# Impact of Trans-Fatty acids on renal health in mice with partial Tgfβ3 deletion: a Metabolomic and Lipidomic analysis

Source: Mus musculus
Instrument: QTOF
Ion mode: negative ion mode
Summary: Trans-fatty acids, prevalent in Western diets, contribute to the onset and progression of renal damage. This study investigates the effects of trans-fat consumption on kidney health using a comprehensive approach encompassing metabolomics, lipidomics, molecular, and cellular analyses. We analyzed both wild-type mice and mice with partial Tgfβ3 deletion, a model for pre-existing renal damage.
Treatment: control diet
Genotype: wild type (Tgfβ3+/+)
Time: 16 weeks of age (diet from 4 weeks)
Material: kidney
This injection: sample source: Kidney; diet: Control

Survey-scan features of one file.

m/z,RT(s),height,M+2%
148.954,1441,1.0e3,-
136.894,1441,9.7e2,-
233.930,1442,9.9e2,-
476.831,1443,9.9e2,-
371.901,1444,9.1e2,-
137.901,1445,1.4e3,-
324.886,1446,1.8e3,-
308.906,1446,1.0e3,-
254.933,1447,1.3e3,-
181.926,1447,9.5e2,-
233.945,1448,1.1e3,-
258.982,1449,1.2e3,-
365.889,1451,1.2e3,-
478.826,1451,9.8e2,-
260.916,1452,1.5e3,-
191.931,1453,1.0e3,-
1024.949,1453,9.0e2,-
148.951,1454,1.3e3,-
482.815,1455,1.0e3,-
321.894,1456,9.0e2,-
330.897,1457,1.4e3,-
254.931,1457,1.1e3,-
144.922,1457,9.9e2,-
327.185,1457,9.6e2,-
350.861,1457,9.0e2,-
505.803,1458,1.0e3,-
147.893,1458,9.8e2,-
166.866,1458,9.7e2,-
489.827,1458,8.8e2,-
148.953,1459,1.3e3,-
256.892,1459,1.1e3,-
588.896,1459,9.9e2,-
550.802,1459,9.4e2,-
272.961,1460,1.0e3,-
128.997,1460,9.2e2,-
98.939,1461,1.6e3,-
336.869,1461,1.3e3,-
328.955,1461,9.8e2,-
337.864,1461,9.1e2,-
336.860,1462,1.5e3,-
136.894,1462,1.2e3,-
392.877,1462,9.0e2,-
373.954,1463,2.4e3,41
398.885,1463,1.3e3,-
254.934,1464,1.6e3,-
476.832,1464,1.0e3,-
308.860,1464,9.0e2,-
139.006,1465,9.9e2,-
217.952,1467,1.1e3,-
158.939,1468,1.3e3,-
88.934,1468,8.9e2,-
576.861,1469,1.1e3,-
912.939,1469,9.0e2,-
178.952,1470,1.5e3,-
191.931,1470,1.1e3,-
528.972,1470,1.0e3,-
337.869,1470,1.0e3,-
464.877,1470,9.0e2,-
508.874,1471,1.2e3,-
539.896,1471,9.8e2,-
904.964,1471,9.2e2,-
131.968,1471,8.9e2,-
390.874,1472,1.2e3,-
225.898,1472,1.1e3,-
562.963,1472,9.4e2,-
397.227,1472,9.1e2,-
1144.925,1473,1.9e3,-
339.877,1473,8.9e2,-
426.969,1474,2.0e3,-
362.943,1474,1.5e3,-
340.204,1474,1.1e3,-
233.942,1474,1.1e3,-
240.062,1474,9.0e2,-
340.858,1475,1.6e3,-
274.863,1475,1.0e3,-
174.908,1476,1.5e3,-
266.151,1476,1.2e3,-
191.001,1477,9.6e2,-
592.835,1477,9.4e2,-
291.884,1477,9.3e2,-
143.938,1478,1.6e3,-
290.934,1478,1.2e3,-
141.889,1478,1.1e3,-
336.876,1479,1.1e3,-
248.885,1479,1.1e3,-
272.959,1479,9.0e2,-
254.928,1480,1.2e3,-
344.863,1480,9.6e2,-
222.950,1481,1.4e3,-
160.976,1482,2.2e3,-
179.903,1482,1.1e3,-
113.942,1482,1.1e3,-
327.184,1483,9.2e2,-
254.934,1485,1.5e3,-
606.038,1485,1.1e3,-
337.865,1486,9.6e2,-
573.791,1486,9.5e2,-
166.866,1486,9.2e2,-
246.936,1487,1.1e3,-
117.936,1487,1.0e3,-
